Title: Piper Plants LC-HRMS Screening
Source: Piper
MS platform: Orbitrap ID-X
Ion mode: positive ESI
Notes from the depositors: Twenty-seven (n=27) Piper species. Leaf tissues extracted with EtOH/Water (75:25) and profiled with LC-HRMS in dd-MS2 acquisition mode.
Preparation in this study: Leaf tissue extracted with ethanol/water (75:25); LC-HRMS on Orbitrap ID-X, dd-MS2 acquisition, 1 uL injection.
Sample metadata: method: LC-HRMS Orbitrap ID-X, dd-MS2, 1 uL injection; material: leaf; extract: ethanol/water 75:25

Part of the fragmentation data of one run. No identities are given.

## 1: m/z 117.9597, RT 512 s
58.065 : 100%; 59.073 : 63%; 76.933 : 3%

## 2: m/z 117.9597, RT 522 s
58.065 : 100%; 59.073 : 66%; 76.933 : 3%

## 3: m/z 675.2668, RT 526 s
556.196 : 100%; 629.225 : 53%; 524.168 : 27%; 597.202 : 27%; 497.184 : 26%; 569.204 : 18%; 587.216 : 10%; 514.184 : 9%; 529.206 : 9%; 496.173 : 8%; 528.204 : 7%; 530.214 : 6%; 675.265 : 6%; 250.085 : 5%; 494.098 : 5%; 520.373 : 5%; 323.827 : 4%; 495.185 : 4%; 643.232 : 4%; 468.177 : 4%; 449.531 : 4%

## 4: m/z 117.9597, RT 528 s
58.065 : 100%; 59.073 : 66%; 76.933 : 3%

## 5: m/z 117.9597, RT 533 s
58.065 : 100%; 59.073 : 63%; 76.933 : 3%

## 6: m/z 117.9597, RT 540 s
58.065 : 100%; 59.073 : 61%; 76.933 : 2%

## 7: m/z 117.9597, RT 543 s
58.065 : 100%; 59.073 : 63%; 76.933 : 2%

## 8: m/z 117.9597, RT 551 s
58.065 : 100%; 59.073 : 62%; 76.933 : 2%

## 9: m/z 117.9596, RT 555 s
58.065 : 100%; 59.073 : 64%; 76.933 : 2%

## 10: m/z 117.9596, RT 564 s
58.065 : 100%; 59.073 : 61%; 76.933 : 4%; 95.050 : 2%; 59.931 : 2%

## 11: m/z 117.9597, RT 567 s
58.065 : 100%; 59.073 : 62%; 76.933 : 3%

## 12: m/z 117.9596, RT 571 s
58.065 : 100%; 59.073 : 61%; 76.933 : 2%

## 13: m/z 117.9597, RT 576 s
58.065 : 100%; 59.073 : 63%; 76.933 : 3%

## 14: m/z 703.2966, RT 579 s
657.271 : 100%; 658.279 : 79%; 685.303 : 62%; 497.194 : 25%; 630.247 : 23%; 556.208 : 18%; 557.217 : 14%; 659.284 : 10%; 629.240 : 10%; 633.269 : 9%; 644.265 : 5%; 573.243 : 4%; 627.250 : 3%; 528.170 : 3%; 496.186 : 3%; 555.197 : 3%; 498.196 : 3%; 599.259 : 3%; 499.205 : 3%; 484.182 : 2%; 511.211 : 2%; 600.267 : 2%

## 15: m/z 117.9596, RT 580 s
58.065 : 100%; 59.073 : 64%; 76.933 : 3%

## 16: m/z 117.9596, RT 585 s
58.065 : 100%; 59.073 : 62%; 76.933 : 2%

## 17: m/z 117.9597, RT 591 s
58.065 : 100%; 59.073 : 62%; 76.933 : 2%

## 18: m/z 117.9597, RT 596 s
58.065 : 100%; 59.073 : 65%; 76.933 : 3%

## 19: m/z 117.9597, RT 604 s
58.065 : 100%; 59.073 : 64%; 76.933 : 2%

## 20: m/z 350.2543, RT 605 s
133.104 : 100%; 105.073 : 38%; 143.089 : 36%; 171.120 : 28%; 135.083 : 23%; 109.031 : 20%; 115.094 : 17%; 156.120 : 9%; 107.052 : 6%; 151.114 : 5%; 322.807 : 4%

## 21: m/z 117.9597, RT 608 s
58.065 : 100%; 59.073 : 63%; 76.933 : 3%

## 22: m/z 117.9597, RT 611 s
58.065 : 100%; 59.073 : 63%; 76.933 : 2%

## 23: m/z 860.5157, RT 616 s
654.436 : 100%; 335.258 : 31%; 302.175 : 13%; 394.222 : 11%; 320.186 : 7%; 376.212 : 6%; 698.459 : 6%; 532.401 : 6%; 816.490 : 4%; 346.201 : 4%; 137.059 : 3%; 274.182 : 2%; 164.070 : 2%; 420.234 : 2%

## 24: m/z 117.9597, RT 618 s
58.065 : 100%; 59.073 : 62%; 76.933 : 3%

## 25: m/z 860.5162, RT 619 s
654.442 : 100%; 335.261 : 27%; 302.178 : 12%; 394.226 : 10%; 376.216 : 7%; 320.188 : 7%; 816.496 : 5%; 698.468 : 4%; 532.404 : 2%; 346.205 : 2%; 274.184 : 2%

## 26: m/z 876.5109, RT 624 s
654.438 : 100%; 714.460 : 90%; 335.260 : 68%; 454.245 : 53%; 320.187 : 31%; 344.186 : 24%; 394.225 : 20%; 302.178 : 16%; 696.443 : 16%; 376.213 : 13%; 418.222 : 12%; 436.232 : 9%; 149.830 : 8%; 111.070 : 6%; 94.044 : 5%

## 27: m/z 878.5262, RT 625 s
654.436 : 100%; 335.258 : 14%; 302.175 : 13%; 376.212 : 9%; 698.461 : 7%; 394.222 : 7%; 532.399 : 7%; 816.486 : 6%; 320.185 : 6%; 346.201 : 4%; 420.239 : 2%; 137.059 : 2%

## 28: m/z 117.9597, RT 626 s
58.065 : 100%; 59.073 : 61%; 76.933 : 2%

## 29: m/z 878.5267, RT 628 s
654.436 : 100%; 302.175 : 14%; 335.258 : 14%; 376.211 : 8%; 320.185 : 8%; 394.223 : 6%; 698.461 : 6%; 816.488 : 5%; 346.201 : 4%; 532.397 : 3%

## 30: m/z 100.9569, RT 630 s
59.060 : 100%; 60.044 : 29%; 58.029 : 7%; 59.032 : 6%

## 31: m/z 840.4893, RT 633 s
326.175 : 100%; 214.086 : 18%; 678.436 : 16%; 418.223 : 15%; 400.213 : 10%; 335.259 : 10%; 344.185 : 9%; 368.185 : 6%; 298.181 : 6%; 202.086 : 6%; 382.202 : 5%; 720.447 : 4%; 326.220 : 3%; 586.400 : 2%; 356.185 : 2%

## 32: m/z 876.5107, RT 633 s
654.437 : 100%; 714.458 : 88%; 320.186 : 64%; 335.258 : 45%; 302.177 : 31%; 454.244 : 29%; 436.235 : 27%; 344.186 : 17%; 376.213 : 15%; 394.222 : 15%; 362.195 : 15%; 654.548 : 10%; 164.070 : 8%; 137.059 : 8%; 284.166 : 6%

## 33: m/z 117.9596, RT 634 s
58.065 : 100%; 59.073 : 65%; 95.049 : 3%

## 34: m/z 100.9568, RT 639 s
59.060 : 100%; 60.044 : 37%; 58.029 : 8%; 70.037 : 4%

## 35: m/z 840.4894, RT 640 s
326.175 : 100%; 214.086 : 15%; 678.434 : 13%; 344.186 : 11%; 418.223 : 8%; 400.212 : 8%; 298.180 : 8%; 335.258 : 8%; 368.186 : 6%; 202.086 : 5%; 382.201 : 4%; 201.079 : 3%; 720.444 : 3%; 326.220 : 3%; 714.566 : 2%; 326.130 : 2%

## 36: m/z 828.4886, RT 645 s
666.437 : 100%; 332.185 : 18%; 335.258 : 16%; 406.225 : 14%; 314.176 : 11%; 388.212 : 9%; 666.309 : 6%; 828.499 : 5%; 128.040 : 2%; 102.873 : 2%

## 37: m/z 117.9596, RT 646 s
58.065 : 100%; 59.073 : 61%; 76.933 : 2%; 95.049 : 2%

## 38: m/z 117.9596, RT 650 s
58.065 : 100%; 59.073 : 64%; 76.933 : 2%

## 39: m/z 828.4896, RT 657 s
666.436 : 100%; 828.487 : 20%; 388.213 : 19%; 332.185 : 13%; 335.259 : 11%; 314.176 : 7%; 406.220 : 5%; 550.263 : 3%; 666.570 : 3%; 758.320 : 3%; 384.173 : 2%

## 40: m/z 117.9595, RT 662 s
58.065 : 100%; 59.073 : 63%; 76.933 : 3%

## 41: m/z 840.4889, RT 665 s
678.435 : 100%; 840.484 : 22%; 400.212 : 22%; 335.257 : 17%; 344.185 : 16%; 326.175 : 12%; 562.265 : 10%; 418.225 : 5%; 678.299 : 3%; 660.424 : 2%

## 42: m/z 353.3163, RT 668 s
154.124 : 100%; 171.150 : 16%; 109.102 : 13%; 137.097 : 6%; 161.060 : 3%; 82.953 : 3%

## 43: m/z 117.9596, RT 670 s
58.065 : 100%; 59.073 : 63%; 76.933 : 3%

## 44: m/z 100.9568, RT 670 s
59.060 : 100%; 60.044 : 26%; 59.032 : 6%; 55.054 : 3%

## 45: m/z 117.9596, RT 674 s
58.065 : 100%; 59.073 : 60%; 76.933 : 3%

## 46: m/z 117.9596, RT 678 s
58.065 : 100%; 59.073 : 63%; 76.933 : 2%; 95.049 : 2%

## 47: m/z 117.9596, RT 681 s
58.065 : 100%; 59.073 : 64%; 76.933 : 3%

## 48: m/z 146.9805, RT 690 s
64.927 : 100%; 123.964 : 11%; 105.954 : 8%; 79.054 : 5%; 132.068 : 2%; 91.054 : 2%

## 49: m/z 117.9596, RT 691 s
58.065 : 100%; 59.073 : 65%; 76.933 : 2%

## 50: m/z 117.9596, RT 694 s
58.065 : 100%; 59.073 : 64%; 95.049 : 3%; 76.933 : 2%

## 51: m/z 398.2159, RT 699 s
81.018 : 100%; 194.116 : 50%; 94.026 : 31%; 150.089 : 22%; 115.964 : 16%; 108.042 : 14%; 192.100 : 14%; 136.073 : 12%; 210.110 : 12%; 122.057 : 8%; 164.105 : 7%; 95.034 : 6%; 236.126 : 6%; 165.113 : 5%; 102.136 : 5%

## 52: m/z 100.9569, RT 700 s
59.060 : 100%; 60.044 : 30%; 58.029 : 5%; 55.054 : 4%

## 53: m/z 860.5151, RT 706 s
654.437 : 100%; 335.259 : 39%; 346.202 : 19%; 302.176 : 19%; 329.174 : 14%; 394.223 : 14%; 698.459 : 13%; 376.215 : 11%; 420.239 : 10%; 578.638 : 10%; 781.095 : 9%; 376.328 : 8%; 438.257 : 8%; 569.804 : 8%; 262.807 : 7%; 147.116 : 7%; 362.055 : 7%; 339.236 : 7%; 112.938 : 4%

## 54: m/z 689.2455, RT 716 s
539.197 : 100%; 615.214 : 92%; 527.161 : 42%; 602.242 : 42%; 643.209 : 21%; 557.206 : 18%; 483.170 : 13%; 537.182 : 12%; 529.212 : 8%; 540.199 : 8%; 600.192 : 7%; 455.178 : 7%; 539.278 : 6%; 538.189 : 5%; 523.168 : 4%; 555.190 : 4%; 587.217 : 4%; 166.930 : 4%; 321.943 : 4%

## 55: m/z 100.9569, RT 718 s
59.061 : 100%; 60.045 : 25%; 58.029 : 3%; 59.033 : 3%

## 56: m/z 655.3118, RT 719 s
595.297 : 100%; 655.318 : 98%; 494.232 : 29%; 554.254 : 10%; 535.275 : 9%; 577.284 : 9%; 493.228 : 9%; 495.245 : 6%; 637.305 : 6%; 622.278 : 5%; 627.293 : 5%; 623.282 : 4%; 467.249 : 4%; 562.257 : 4%; 596.297 : 4%; 567.270 : 3%; 476.216 : 3%; 578.290 : 3%; 477.220 : 3%; 564.271 : 3%; 549.254 : 3%; 580.268 : 3%

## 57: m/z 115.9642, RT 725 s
58.065 : 100%; 59.073 : 63%; 76.933 : 3%; 95.049 : 2%

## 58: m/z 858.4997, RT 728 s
344.186 : 100%; 436.234 : 26%; 151.063 : 22%; 418.224 : 21%; 150.055 : 19%; 335.259 : 14%; 192.065 : 14%; 316.192 : 8%; 326.175 : 8%; 362.198 : 7%; 152.070 : 6%; 418.284 : 5%; 271.336 : 5%; 284.157 : 5%; 210.084 : 5%; 137.978 : 4%; 148.933 : 4%

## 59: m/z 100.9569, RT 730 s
59.060 : 100%; 60.044 : 28%; 58.029 : 5%

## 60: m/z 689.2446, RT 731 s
602.237 : 100%; 585.235 : 52%; 501.177 : 34%; 558.247 : 31%; 429.193 : 21%; 643.240 : 19%; 586.237 : 18%; 473.184 : 18%; 557.237 : 15%; 540.194 : 14%; 574.241 : 14%; 539.192 : 12%; 530.253 : 11%; 502.184 : 10%; 457.187 : 9%; 527.158 : 6%; 615.240 : 6%; 400.152 : 6%; 601.227 : 5%; 455.174 : 5%; 483.164 : 4%; 629.221 : 4%

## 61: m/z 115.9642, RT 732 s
58.065 : 100%; 59.073 : 64%; 76.933 : 4%; 95.049 : 3%

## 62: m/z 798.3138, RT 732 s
589.244 : 100%; 501.192 : 19%; 543.202 : 11%; 561.239 : 10%; 649.265 : 8%; 533.218 : 6%; 617.238 : 4%; 589.353 : 4%; 529.186 : 4%; 515.209 : 3%; 351.135 : 3%; 472.190 : 2%; 430.752 : 2%; 538.235 : 2%; 184.073 : 2%

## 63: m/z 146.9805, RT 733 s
64.927 : 100%; 105.954 : 13%; 123.964 : 7%; 79.054 : 4%; 91.054 : 3%
